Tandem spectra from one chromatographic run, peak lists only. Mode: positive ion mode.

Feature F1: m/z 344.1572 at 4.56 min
strong (>30%): 163.073
medium (5-30%): 105.029 164.076
weak (<5%): 106.031 165.078

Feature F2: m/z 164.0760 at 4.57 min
strong (>30%): 105.029
medium (5-30%): 164.076 106.032

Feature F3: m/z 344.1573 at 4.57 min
strong (>30%): 163.073
medium (5-30%): 105.029 164.076
weak (<5%): 106.032

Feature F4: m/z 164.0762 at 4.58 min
strong (>30%): 105.029 164.076
medium (5-30%): 106.032
weak (<5%): 91.048

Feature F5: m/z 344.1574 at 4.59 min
strong (>30%): 163.073
medium (5-30%): 105.029 164.076

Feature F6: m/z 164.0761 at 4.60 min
strong (>30%): 105.029 164.076
medium (5-30%): 106.032

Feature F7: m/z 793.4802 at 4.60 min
strong (>30%): 791.477 793.475
medium (5-30%): 790.995
weak (<5%): 133.083 89.054 177.110 790.465 291.230 247.203 243.150 221.138 199.121 455.225 87.040

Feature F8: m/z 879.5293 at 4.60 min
strong (>30%): 879.529
weak (<5%): 227.198 875.575 876.583 727.936 705.918 133.080 177.112 877.582 706.427 727.437 705.423

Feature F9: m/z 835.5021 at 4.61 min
strong (>30%): 835.502
weak (<5%): 831.553 227.198 832.550 177.110 133.083 833.547 89.055 833.048 228.205 833.480

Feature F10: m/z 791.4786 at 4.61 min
strong (>30%): 791.477
weak (<5%): 177.111 227.196 133.083 291.232 787.522 247.205 228.203 89.055 221.135 788.518 117.086 124.076 199.120 255.233 265.166 102.061 365.139 451.235 243.152

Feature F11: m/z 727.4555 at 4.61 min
strong (>30%): 227.200 133.082 724.952 725.459
medium (5-30%): 177.109 291.233 89.054 724.427 221.137 265.164 228.203 243.152 247.206 199.125 155.095 127.144
weak (<5%): 131.066 87.038 716.444 469.352 146.092 335.257 166.088 121.063 124.078 165.090 292.234 175.090

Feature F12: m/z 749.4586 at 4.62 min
strong (>30%): 747.451 749.450
medium (5-30%): 746.967
weak (<5%): 133.082 177.110 221.139 89.054 291.232 247.205 746.438 265.165 155.096 255.229

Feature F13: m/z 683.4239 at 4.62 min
strong (>30%): 227.199 681.435 680.932 133.082 177.110
medium (5-30%): 221.137 199.125 89.055 291.230 155.096 243.150 228.203 366.142 680.398 365.137 165.089 247.205 672.420 265.164 124.077 335.258 175.096 131.066 672.914 87.039 117.087 451.225 127.144

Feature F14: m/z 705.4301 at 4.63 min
strong (>30%): 365.136 705.423 703.425
medium (5-30%): 366.140
weak (<5%): 702.940 133.083 177.110 221.136 367.140 702.413 199.124 89.054 163.071 291.231

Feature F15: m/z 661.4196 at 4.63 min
strong (>30%): 659.400
medium (5-30%): 133.082 177.110 658.913 221.138 89.054 199.122 291.231 365.134 247.204
weak (<5%): 243.150 658.388 165.086 155.097 650.405 124.078 102.063 121.061 87.038 265.163 366.137 166.088 85.096 292.235 175.092 254.143 127.145 335.257

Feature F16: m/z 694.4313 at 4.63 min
strong (>30%): 133.082 694.422 177.110 691.395 144.074 691.900 89.053 291.232 255.231 247.204 692.398 254.142 232.128 227.198 166.088
medium (5-30%): 221.139 210.114 451.230 333.216 407.204 188.102 165.086 311.202 298.172 631.362 692.449 131.068 365.134

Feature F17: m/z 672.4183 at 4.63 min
strong (>30%): 89.054 133.083 672.409 177.109 669.389 188.101 669.888 166.089 255.232 254.143 291.232 451.232 210.117 221.137 232.127 311.201 247.203
medium (5-30%): 333.213 144.074 276.154 670.383 289.189 131.067 85.096 333.718 335.258 355.227 495.259

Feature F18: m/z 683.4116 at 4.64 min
strong (>30%): 683.408
medium (5-30%): 680.928 681.429 133.082 227.199
weak (<5%): 177.110 89.054 291.230 365.134 366.140 221.138 680.406 199.123 166.087 265.165 243.152 672.409 87.038 247.206 672.917 338.111 188.104 228.204 165.085 451.228 124.078 144.071 335.259

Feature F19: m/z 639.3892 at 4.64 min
strong (>30%): 639.382
medium (5-30%): 636.901 133.082 637.406 177.110
weak (<5%): 227.199 221.136 89.054 291.232 636.370 243.151 199.122 247.205 155.095 628.394 165.088 628.892 121.061 188.101 265.164 178.112 131.067 210.117 144.072 209.115 255.232 134.087 335.257

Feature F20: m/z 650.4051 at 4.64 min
strong (>30%): 133.083 184.073 89.055 647.366 255.231 177.109 291.232 647.874 337.104 247.204 232.127 188.101 166.087 221.137 254.144 210.118 451.232
medium (5-30%): 648.374 333.216 647.417 144.074 276.153 85.096 311.203 407.207 648.409 298.166 377.244

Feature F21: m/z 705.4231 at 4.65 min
strong (>30%): 705.421 703.427 365.135
medium (5-30%): 702.941 366.140 133.082
weak (<5%): 177.110 89.054 291.232 702.415 255.231 694.426 221.137 243.152 265.165 451.244 175.096 367.139 166.086 247.204 131.064 85.095 694.937 199.125 127.145 184.072 248.217 407.199

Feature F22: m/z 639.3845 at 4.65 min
strong (>30%): 639.382
medium (5-30%): 636.907 637.404 133.082
weak (<5%): 291.230 227.199 636.378 177.109 155.097 89.054 221.135 199.126 165.089 628.896 628.385 210.116 247.205 87.039 243.151 144.074 121.060 254.144 629.399 124.076 85.096 175.094 289.188 451.229

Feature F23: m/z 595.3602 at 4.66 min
strong (>30%): 595.356
medium (5-30%): 133.082 177.110 89.055
weak (<5%): 592.880 221.136 592.347 593.384 291.231 165.087 247.204 243.151 121.059 199.125 166.086 584.370 227.200 102.063 124.076 232.128 155.094 584.862 265.166 188.100 85.097 209.117 210.113 255.230

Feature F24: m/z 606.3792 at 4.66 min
strong (>30%): 133.083 89.054 166.088 291.228 603.343 255.231 177.112 451.230 210.114 144.073 247.205 333.214
medium (5-30%): 603.851 254.144 543.812 188.104 495.258 232.129 221.139 335.259 407.209 85.094 121.063 165.087 355.231 311.201 311.703 427.356

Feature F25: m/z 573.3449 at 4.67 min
strong (>30%): 573.343
medium (5-30%): 133.082 177.110
weak (<5%): 570.863 571.360 221.136 570.335 291.232 89.054 155.098 199.123 562.853 562.349 121.061 499.284 124.077 165.088 570.668 85.095 243.151 166.089 247.202 209.116 265.162 571.002 175.094 311.204 232.129

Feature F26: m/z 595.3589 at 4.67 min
strong (>30%): 595.357
medium (5-30%): 133.083 592.876 177.110 227.199
weak (<5%): 593.380 592.348 291.233 89.055 221.138 247.204 166.087 592.398 584.371 255.227 175.093 102.064 87.038 210.114 584.868 124.076 199.125 165.088 292.233 407.201 155.098 121.064 85.095

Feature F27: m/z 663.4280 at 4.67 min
strong (>30%): 663.429 661.396 661.896
weak (<5%): 133.083 89.054 365.136 177.109 255.233 155.097 660.398 221.137 483.368 124.077 423.196 463.254 227.128 366.137 245.137 660.448 291.237 184.071 199.124 313.272 651.405 659.919 261.113 146.091

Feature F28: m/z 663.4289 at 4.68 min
strong (>30%): 663.429 661.396 661.898
weak (<5%): 255.231 365.133 133.084 660.406 177.108 221.138 155.095 659.402 87.039 243.153 313.278 199.126 291.237 89.053 660.470 227.130 184.068 659.922 337.235 121.062 245.134 247.207

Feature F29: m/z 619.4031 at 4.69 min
strong (>30%): 619.404 617.369 617.871
medium (5-30%): 540.006
weak (<5%): 558.015 393.970 477.987 616.373 177.111 133.082 89.052 455.993 413.982 287.948 221.135 457.983 290.923 311.945 475.999 541.007 121.060 419.219 373.966 291.234 155.100 175.096 165.089 415.978

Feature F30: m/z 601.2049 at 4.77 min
strong (>30%): 601.204
medium (5-30%): 381.092
weak (<5%): 233.078 89.054 479.166 261.108 133.084 583.445 163.069 382.104 598.392 597.839 599.337 584.445 234.077 598.328

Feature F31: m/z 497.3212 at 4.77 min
strong (>30%): 497.320
medium (5-30%): 133.083 89.055 177.110
weak (<5%): 494.311 327.204 221.138 495.321 99.111 265.164 495.381 494.818 210.121 395.231 124.076 495.256 85.097 199.129 451.362 257.239 127.144 276.154 283.167 153.087 309.184 237.119 377.221 97.099

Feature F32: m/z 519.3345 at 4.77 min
strong (>30%): 517.372 519.333
weak (<5%): 133.080 516.326 516.828 89.053 177.108

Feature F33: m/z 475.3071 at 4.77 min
strong (>30%): 473.345 475.307
weak (<5%): 89.055 133.081 472.293 155.097 177.110 472.798

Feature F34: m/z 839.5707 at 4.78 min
strong (>30%): 839.570
weak (<5%): 835.621 837.533 836.615 837.489 836.474 835.479 837.632 835.743 836.567

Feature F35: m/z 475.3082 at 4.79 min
strong (>30%): 473.345 475.307
weak (<5%): 133.083 89.054 177.109 472.301 85.095 472.803 373.218

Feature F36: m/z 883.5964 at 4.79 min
strong (>30%): 883.597
weak (<5%): 879.640 881.558 880.642 880.564 458.275

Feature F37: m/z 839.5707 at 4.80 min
strong (>30%): 839.569
weak (<5%): 835.622 836.615 837.551 837.503 837.465 177.110

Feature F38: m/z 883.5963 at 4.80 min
strong (>30%): 883.596
weak (<5%): 879.641 880.644 881.518

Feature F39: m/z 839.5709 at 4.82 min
strong (>30%): 839.570
weak (<5%): 835.615 836.619 133.082

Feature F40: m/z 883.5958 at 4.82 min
strong (>30%): 883.596
weak (<5%): 879.647 880.652 133.082 881.511 880.525

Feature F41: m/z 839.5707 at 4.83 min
strong (>30%): 839.570
weak (<5%): 835.616 836.621 133.080 835.511

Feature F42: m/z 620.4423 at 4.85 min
strong (>30%): 620.443
weak (<5%): 540.006 393.968

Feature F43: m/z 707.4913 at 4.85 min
strong (>30%): 707.491
weak (<5%): 704.541

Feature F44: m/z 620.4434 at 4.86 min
strong (>30%): 620.443
weak (<5%): 540.005

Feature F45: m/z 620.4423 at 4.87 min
strong (>30%): 620.442
weak (<5%): 540.007 477.990

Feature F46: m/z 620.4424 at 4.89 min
strong (>30%): 620.442
weak (<5%): 540.007 558.015

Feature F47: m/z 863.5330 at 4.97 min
strong (>30%): 863.533 445.233
medium (5-30%): 446.236
weak (<5%): 255.228 423.244 859.578 283.262 389.170 256.235 315.098

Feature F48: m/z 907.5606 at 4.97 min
strong (>30%): 907.558
weak (<5%): 255.229 445.237 256.235 903.626 904.607 903.584 283.259 299.262 905.620 905.532 904.538 886.582 281.249 131.068

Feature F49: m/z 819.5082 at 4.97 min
strong (>30%): 819.507
medium (5-30%): 399.309
weak (<5%): 400.313 283.263 133.080 89.055 255.233 816.551 815.551 445.229 284.264 256.231

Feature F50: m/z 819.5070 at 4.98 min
strong (>30%): 819.507
weak (<5%): 399.307 283.262 400.309 256.233 255.227 816.561 817.488 816.006 815.551 133.081 816.496

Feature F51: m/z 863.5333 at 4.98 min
strong (>30%): 863.533
weak (<5%): 283.264 445.236 255.230 859.592 861.515 446.243 859.517

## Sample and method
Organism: Homo sapiens
MS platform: maXis
Study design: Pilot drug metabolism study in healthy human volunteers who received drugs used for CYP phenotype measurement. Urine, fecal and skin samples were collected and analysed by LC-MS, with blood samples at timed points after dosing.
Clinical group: healthy
Material: skin
Study: DrugMetabolism
Accession: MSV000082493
